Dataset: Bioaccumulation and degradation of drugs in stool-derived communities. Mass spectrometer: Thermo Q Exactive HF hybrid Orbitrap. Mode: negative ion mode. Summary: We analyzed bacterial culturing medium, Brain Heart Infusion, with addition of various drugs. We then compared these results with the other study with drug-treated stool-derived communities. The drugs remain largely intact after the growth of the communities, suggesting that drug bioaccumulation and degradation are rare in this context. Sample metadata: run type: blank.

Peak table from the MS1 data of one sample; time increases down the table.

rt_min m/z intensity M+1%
0.41 447.1875 1.6e5 -
0.41 445.2449 1.6e5 -
0.41 337.0297 1.6e5 -
0.41 433.1720 1.5e5 -
0.41 443.2290 1.5e5 -
0.41 399.1669 1.5e5 -
0.41 397.2600 1.5e5 -
0.41 369.1556 1.5e5 -
0.41 413.2187 1.5e5 -
0.41 449.2039 1.5e5 -
0.41 403.2342 1.5e5 -
0.41 489.2710 1.5e5 -
0.41 435.2238 1.4e5 -
0.41 347.0339 1.4e5 -
0.41 413.1816 1.3e5 -
0.41 355.0203 1.3e5 -
0.41 429.1768 1.3e5 -
0.41 489.2345 1.3e5 -
0.41 353.1606 1.2e5 -
0.41 369.0359 1.1e5 -
0.41 473.2768 1.1e5 -
0.41 97.0286 1.1e5 -
0.41 457.2085 9.9e4 -
0.41 443.1923 9.8e4 -
0.42 377.1458 2.6e5 -
0.42 377.1820 2.5e5 -
0.42 359.1351 2.5e5 -
0.42 329.1245 2.5e5 -
0.42 361.1874 2.4e5 -
0.42 226.9946 2.4e5 -
0.42 241.0719 2.4e5 -
0.42 165.0551 2.3e5 -
0.42 291.0077 2.3e5 -
0.42 125.0964 2.3e5 -
0.42 259.0825 2.3e5 -
0.42 483.1029 2.2e5 -
0.42 237.0353 2.2e5 -
0.42 299.0774 2.2e5 -
0.42 111.0443 2.2e5 -
0.42 141.0161 2.1e5 -
0.42 275.1503 2.1e5 -
0.42 329.1972 2.1e5 -
0.42 301.0119 1.9e5 -
0.42 188.9976 1.8e5 -
0.42 349.1869 1.8e5 -
0.42 195.1023 1.8e5 -
0.42 271.0826 1.7e5 -
0.42 325.1844 1.7e5 -
0.42 333.1924 1.7e5 -
0.42 269.0059 1.7e5 -
0.42 299.0163 1.6e5 -
0.42 207.0085 1.6e5 -
0.42 157.0864 1.6e5 -
0.42 405.2135 1.5e5 -
0.42 389.1458 1.5e5 -
0.42 315.0275 1.5e5 -
0.42 281.0255 1.5e5 -
0.42 351.0089 1.5e5 -
0.42 219.0086 1.5e5 -
0.42 319.1038 1.5e5 -
0.42 225.1494 1.5e5 -
0.42 211.0610 1.5e5 -
0.42 251.0150 1.5e5 -
0.42 271.0213 1.4e5 -
0.42 275.0776 1.4e5 -
0.42 173.0226 1.3e5 -
0.42 291.1452 1.3e5 -
0.42 433.2447 1.3e5 -
0.42 321.0180 1.2e5 -
0.42 371.1343 1.2e5 -
0.42 357.1188 1.2e5 -
0.42 73.0285 1.2e5 -
0.42 365.0244 1.2e5 -
0.42 138.0190 1.1e5 -
0.42 415.1611 1.1e5 -
0.42 331.0226 1.1e5 -
0.42 173.0025 1.1e5 -
0.42 303.0275 1.1e5 -
0.42 224.9989 1.1e5 -
0.42 327.1089 1.1e5 -
0.42 445.1711 9.9e4 -
0.42 383.0152 9.9e4 -
0.42 517.2652 9.8e4 -
0.42 427.2340 9.2e4 -
0.42 339.0087 9.1e4 -
0.42 335.0341 8.6e4 -
0.42 363.2028 2.6e5 -
0.42 305.2157 2.5e5 -
0.42 224.8033 1.9e5 -
0.42 485.1002 1.8e5 -
0.42 331.1025 1.7e5 -
0.42 165.0189 1.6e5 -
0.42 204.9926 1.5e5 -
0.42 175.0018 1.5e5 -
0.42 319.2315 1.3e5 -
0.42 349.0130 1.2e5 -
0.42 152.9963 1.1e5 -
0.42 236.9991 1.0e5 -
0.42 397.0308 7.8e4 -
0.44 219.0872 1.6e5 -
0.44 408.1518 1.0e5 -
0.44 190.8801 7.8e4 -
0.45 350.1095 1.4e5 -
0.45 363.8763 8.4e4 -
0.45 112.9984 7.8e4 -
0.45 340.8361 6.7e4 -
0.45 364.1251 6.6e4 -
0.45 187.1084 6.5e4 -
0.45 110.9749 6.3e4 -
0.45 257.9837 5.2e4 -
0.45 129.0186 2.3e5 -
0.45 180.8991 2.2e5 -
0.45 113.0236 2.2e5 -
0.45 257.8192 1.8e5 -
0.45 255.8223 1.8e5 -
0.45 216.8767 1.2e5 -
0.45 197.8076 1.0e5 -
0.45 163.9282 1.0e5 -
0.45 101.9329 7.6e4 -
0.45 197.8894 7.2e4 -
0.45 148.9182 7.0e4 -
0.45 194.9240 7.0e4 -
0.45 195.8106 6.8e4 -
0.45 141.8673 6.4e4 -
0.45 182.8962 6.3e4 -
0.45 233.9705 5.8e4 -
0.45 132.9227 4.3e4 -
0.46 248.9218 1.7e5 -
0.46 315.8334 7.3e4 -
0.46 259.8163 6.0e4 -
0.46 123.9013 5.7e4 -
0.46 188.9414 5.0e4 -
0.46 394.1722 4.9e4 -
0.46 96.0082 4.3e4 -
0.46 390.8709 4.2e4 -
0.46 93.0070 4.2e4 -
0.47 140.9854 2.5e5 -
0.47 117.9279 1.3e5 -
0.47 352.1251 8.2e4 -
0.47 222.9997 8.2e4 -
0.47 247.0010 8.1e4 -
0.47 276.0177 7.6e4 -
0.47 155.0119 5.7e4 -
0.47 103.9194 5.6e4 -
0.47 419.0330 5.5e4 -
0.47 191.8547 5.5e4 -
0.47 194.9052 5.1e4 -
0.47 233.0043 4.4e4 -
0.47 159.1020 2.5e5 -
0.47 347.0072 2.5e5 -
0.47 291.1057 1.3e5 -
0.47 239.0539 1.2e5 -
0.47 358.0003 8.7e4 -
0.47 114.0552 6.9e4 -
0.47 104.0246 6.5e4 -
0.47 207.1388 5.5e4 -
0.47 165.0220 4.5e4 -
0.47 165.0000 4.5e4 -
0.47 231.8662 4.0e4 -
0.48 225.0767 2.7e5 -
0.48 181.0865 2.5e5 -
0.48 197.0454 1.5e5 -
0.48 114.0188 1.2e5 -
0.48 109.0651 1.1e5 -
0.48 144.0448 8.1e4 -
0.48 253.0849 6.8e4 -
0.48 321.8722 6.5e4 -
0.48 303.0081 6.4e4 -
0.48 343.2493 5.8e4 -
0.48 367.0399 5.7e4 -
0.48 371.0154 5.7e4 -
0.48 345.1188 5.4e4 -
0.48 287.0137 5.2e4 -
0.48 195.0660 5.0e4 -
0.48 316.1486 4.4e4 -
0.48 301.0486 4.0e4 -
0.49 149.0024 7.8e4 -
0.49 111.0074 6.5e4 -
0.49 135.0056 5.3e4 -
0.50 302.9812 2.3e5 -
0.50 95.0494 1.3e5 -
0.50 128.0426 1.3e5 -
0.50 351.0453 4.5e4 -
0.50 228.0958 4.4e4 -
0.50 83.0493 2.0e5 -
0.50 272.9705 1.2e5 -
0.50 129.0298 8.6e4 -
0.50 175.0244 8.4e4 -
0.50 315.2178 7.5e4 -
0.50 182.0455 6.2e4 -
0.50 335.0145 5.3e4 -
0.51 139.0757 2.6e5 -
0.51 299.9192 2.0e5 -
0.51 111.0807 2.0e5 -
0.51 155.0344 1.7e5 -
0.51 125.0236 1.1e5 -
0.51 226.9783 7.2e4 -
0.51 343.1019 6.5e4 -
0.51 264.0364 5.7e4 -
0.51 145.9229 5.0e4 -
0.51 403.0216 4.4e4 -
0.51 308.8642 3.5e4 -
0.52 301.2022 1.2e5 -
0.52 283.0817 9.3e4 -
0.52 221.9027 7.9e4 -
0.52 401.1069 7.8e4 -
0.52 177.0399 4.6e4 -
0.53 256.1125 1.1e5 -
0.53 315.0178 8.8e4 -
0.53 301.0387 8.8e4 -
0.53 329.0859 8.8e4 -
0.53 445.1707 6.8e4 -
0.53 297.1532 6.4e4 -
0.53 331.1021 5.4e4 -
0.53 145.9301 4.5e4 -
0.53 233.9359 4.3e4 -
0.53 271.0016 4.2e4 -
0.53 199.0608 2.4e5 -
0.53 227.0535 2.4e5 -
0.53 175.0607 2.3e5 -
0.53 216.9804 1.8e5 -
0.53 217.0715 1.5e5 -
0.53 204.9721 1.3e5 -
0.53 273.0594 1.2e5 -
0.53 241.9523 1.2e5 -
0.53 375.1299 1.2e5 -
0.53 341.1229 1.1e5 -
0.53 171.0109 1.1e5 -
0.53 403.1613 9.6e4 -
0.53 303.9890 9.0e4 -
0.53 233.0664 7.4e4 -
0.53 295.0410 7.2e4 -
0.53 141.0162 6.9e4 -
0.53 123.0443 5.8e4 -
0.53 279.0082 5.6e4 -
0.53 373.1125 5.2e4 -
0.53 447.1870 4.7e4 -
0.53 451.0398 4.3e4 -
0.54 229.0717 2.4e5 -
0.54 332.9916 2.3e5 -
0.54 241.9888 1.9e5 24
0.54 299.9944 1.7e5 -
0.54 203.0558 1.3e5 -
0.54 261.1345 1.2e5 -
0.54 447.0613 9.6e4 -
0.54 255.0489 9.3e4 -
0.54 184.0658 8.8e4 -
0.54 284.9393 8.5e4 -
0.54 304.9967 6.8e4 -
0.54 405.0176 6.5e4 -
0.54 389.1444 6.4e4 -
0.54 311.0153 6.3e4 -
0.54 301.0548 6.1e4 -
0.54 401.0420 4.8e4 -
0.54 312.9344 4.7e4 -
0.54 317.0428 4.6e4 -
0.54 411.0465 4.4e4 -
0.54 164.0158 3.5e4 -
0.55 104.0345 2.1e5 -
0.55 267.0876 9.3e4 -
0.55 231.0680 8.6e4 -
0.55 221.0665 7.2e4 -
0.55 415.2012 6.7e4 -
0.55 404.9216 5.8e4 -
0.55 351.0286 4.7e4 -
0.55 390.8705 4.5e4 -
0.55 285.0370 3.9e4 -
0.55 85.0286 2.1e5 -
0.55 259.1552 1.7e5 -
0.55 203.1286 1.7e5 -
0.55 273.0071 1.0e5 -
0.55 269.0224 5.4e4 -
0.55 353.9715 5.0e4 -
0.55 128.0080 4.8e4 -
0.55 124.9542 4.6e4 -
0.55 109.0287 4.5e4 -
0.56 71.0129 1.0e5 -
0.56 190.9932 5.6e4 -
0.56 68.0132 4.2e4 -
0.56 334.8636 4.1e4 -
0.57 286.9863 1.9e5 -
0.57 422.1905 8.3e4 -
0.57 210.9997 5.7e4 -
0.57 127.0757 2.6e5 -
0.58 247.1188 2.1e5 -
0.58 257.0667 8.6e4 -
0.58 345.0808 6.1e4 -
0.58 347.0073 4.7e4 -
0.58 235.0198 4.3e4 -
0.59 318.1244 1.7e5 -
0.59 369.1214 1.6e5 -
0.59 185.0452 9.7e4 -
0.59 187.0184 6.5e4 -
0.59 229.0098 4.7e4 -
0.59 188.9414 4.0e4 -
0.59 323.1157 4.0e4 -
0.59 357.0186 3.9e4 -
0.59 321.8722 3.7e4 -
0.59 305.0047 3.2e4 -
0.60 202.9646 2.2e5 -
0.60 115.0756 1.3e5 -
0.60 401.0588 1.2e5 -
0.60 308.0989 8.9e4 -
0.60 248.9622 8.4e4 -
0.60 90.9868 7.8e4 -
0.60 367.0212 4.4e4 -
0.60 479.0349 3.1e4 -
0.60 359.0964 1.3e5 -
0.60 170.8703 6.7e4 -
0.60 339.8385 6.3e4 -
0.60 171.0268 6.2e4 -
0.60 187.9284 3.6e4 -
0.60 243.0066 3.3e4 -
0.60 185.0065 2.8e4 -
0.61 331.1776 2.7e5 25
0.61 386.8415 2.2e5 -
0.61 349.8674 1.5e5 -
0.61 340.8358 1.0e5 -
0.61 394.1733 9.5e4 -
0.61 125.0237 7.0e4 -
0.61 345.0280 6.3e4 -
0.61 126.8803 5.7e4 -
0.61 348.8593 4.9e4 -
0.61 185.9621 3.1e4 -
0.61 131.0455 3.1e4 -
0.62 136.9091 1.2e5 -
0.62 182.8962 8.3e4 -
0.62 190.9761 6.8e4 -
0.62 301.0019 4.7e4 -
0.62 138.9062 4.4e4 -
0.62 189.1128 4.1e4 -
0.62 112.0033 4.0e4 -
0.62 114.9333 3.8e4 -
0.62 581.5273 3.0e4 -
0.62 388.8418 4.8e4 -
0.62 361.0122 3.8e4 -
0.62 408.8234 3.4e4 -
0.62 345.1184 3.2e4 -
0.63 129.0379 1.1e5 -
0.63 337.0124 4.2e4 -
0.63 189.0402 3.9e4 -
0.63 126.0190 3.8e4 -
0.63 120.0560 3.7e4 -
0.63 261.0173 3.7e4 -
0.63 343.0214 3.7e4 -
0.63 108.0447 3.0e4 -
0.63 225.8972 2.9e4 -
0.64 137.0349 9.4e4 -
0.64 276.0179 8.9e4 -
0.64 285.9088 8.9e4 -
0.64 129.9356 8.7e4 -
0.64 335.8912 7.1e4 -
0.64 338.8594 5.9e4 -
0.64 262.0021 5.8e4 -
0.64 129.9751 4.5e4 -
0.64 92.0245 3.6e4 -
0.64 275.8800 3.0e4 -
0.64 140.9853 1.4e5 -
0.64 131.0342 1.2e5 -
0.64 307.8562 7.5e4 -
0.64 138.9869 6.0e4 -
0.64 276.9654 4.9e4 -
0.64 248.8871 4.7e4 -
0.64 219.8453 2.8e4 -
0.65 233.9705 6.2e4 -
0.65 194.9051 5.5e4 -
0.65 83.0493 4.1e4 -
0.65 384.8461 3.6e4 -
0.65 230.8819 3.1e4 -
0.66 191.0557 8.0e4 -
0.66 100.9526 3.9e4 -
0.66 353.8491 3.9e4 -
0.66 334.8637 3.9e4 -
0.66 142.9919 3.1e4 -
0.66 118.9256 2.5e4 -
0.66 234.9465 4.2e4 -
0.66 192.9925 4.1e4 -
0.66 130.1137 3.6e4 -
0.66 105.0172 3.1e4 -
0.67 244.9755 1.5e5 -
0.67 141.8674 1.0e5 -
0.67 101.0599 9.2e4 -
0.67 221.0043 5.9e4 -
0.67 185.8653 5.3e4 -
0.67 110.9750 4.3e4 -
0.67 195.8106 3.6e4 -
0.67 248.9219 1.7e5 -
0.67 239.9031 9.8e4 -
0.67 292.8965 8.2e4 -
0.67 366.8572 3.8e4 -
0.67 153.8994 3.6e4 -
0.67 221.0818 3.2e4 -
0.68 302.9811 1.3e5 -
0.68 143.8645 7.0e4 -
0.68 326.8302 4.2e4 -
0.68 281.0052 4.2e4 -
0.68 122.8934 3.8e4 -
0.68 209.9187 2.9e4 -
0.68 293.0068 2.9e4 -
0.68 168.8865 1.0e5 -
